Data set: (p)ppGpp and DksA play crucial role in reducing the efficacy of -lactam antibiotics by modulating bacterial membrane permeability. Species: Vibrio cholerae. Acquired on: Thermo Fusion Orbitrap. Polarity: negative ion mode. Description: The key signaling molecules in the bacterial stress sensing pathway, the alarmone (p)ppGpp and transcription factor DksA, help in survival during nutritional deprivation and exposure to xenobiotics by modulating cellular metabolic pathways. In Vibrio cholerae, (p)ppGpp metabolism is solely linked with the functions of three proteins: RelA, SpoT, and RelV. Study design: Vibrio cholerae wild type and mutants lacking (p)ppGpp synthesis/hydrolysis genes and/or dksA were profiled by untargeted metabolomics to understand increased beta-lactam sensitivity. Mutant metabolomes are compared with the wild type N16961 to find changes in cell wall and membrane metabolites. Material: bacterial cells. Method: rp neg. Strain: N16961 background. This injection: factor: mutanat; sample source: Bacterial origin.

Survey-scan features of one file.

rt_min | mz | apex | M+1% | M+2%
6.46 | 173.118 | 3.7e3 | - | -
6.46 | 155.035 | 3.6e3 | - | -
6.46 | 131.980 | 3.2e3 | - | -
6.49 | 832.077 | 2.4e4 | - | -
6.49 | 415.535 | 1.8e4 | - | -
6.49 | 850.088 | 1.7e4 | - | -
6.49 | 99.045 | 8.1e3 | - | -
6.49 | 299.016 | 3.8e3 | - | -
6.49 | 144.943 | 3.1e3 | - | -
6.49 | 449.856 | 3.1e3 | - | -
6.52 | 114.990 | 8.1e3 | - | -
6.52 | 174.829 | 5.0e3 | - | -
6.52 | 297.901 | 4.4e3 | - | -
6.52 | 118.992 | 4.2e3 | - | -
6.52 | 357.873 | 3.3e3 | - | -
6.55 | 230.900 | 3.2e3 | - | -
6.58 | 153.019 | 6.2e3 | - | -
6.58 | 205.936 | 4.4e3 | - | -
6.58 | 457.880 | 3.9e3 | - | -
6.58 | 320.904 | 2.9e3 | - | -
6.61 | 269.212 | 4.0e3 | - | -
6.61 | 124.040 | 3.4e3 | - | -
6.61 | 146.987 | 3.3e3 | - | -
6.64 | 163.040 | 3.3e4 | - | -
6.64 | 152.978 | 2.1e4 | - | -
6.64 | 90.993 | 2.0e4 | - | -
6.64 | 91.014 | 1.3e4 | - | -
6.64 | 91.235 | 7.0e3 | - | -
6.64 | 511.853 | 5.8e3 | - | -
6.64 | 91.055 | 5.7e3 | - | -
6.64 | 112.971 | 3.8e3 | - | -
6.64 | 158.046 | 3.0e3 | - | -
6.66 | 128.950 | 4.3e3 | - | -
6.66 | 330.899 | 3.9e3 | - | -
6.66 | 218.964 | 3.1e3 | - | -
6.66 | 279.867 | 3.1e3 | - | -
6.66 | 102.933 | 3.0e3 | - | -
6.66 | 272.981 | 2.6e3 | - | -
6.69 | 90.995 | 1.2e4 | - | -
6.69 | 136.863 | 5.7e3 | - | -
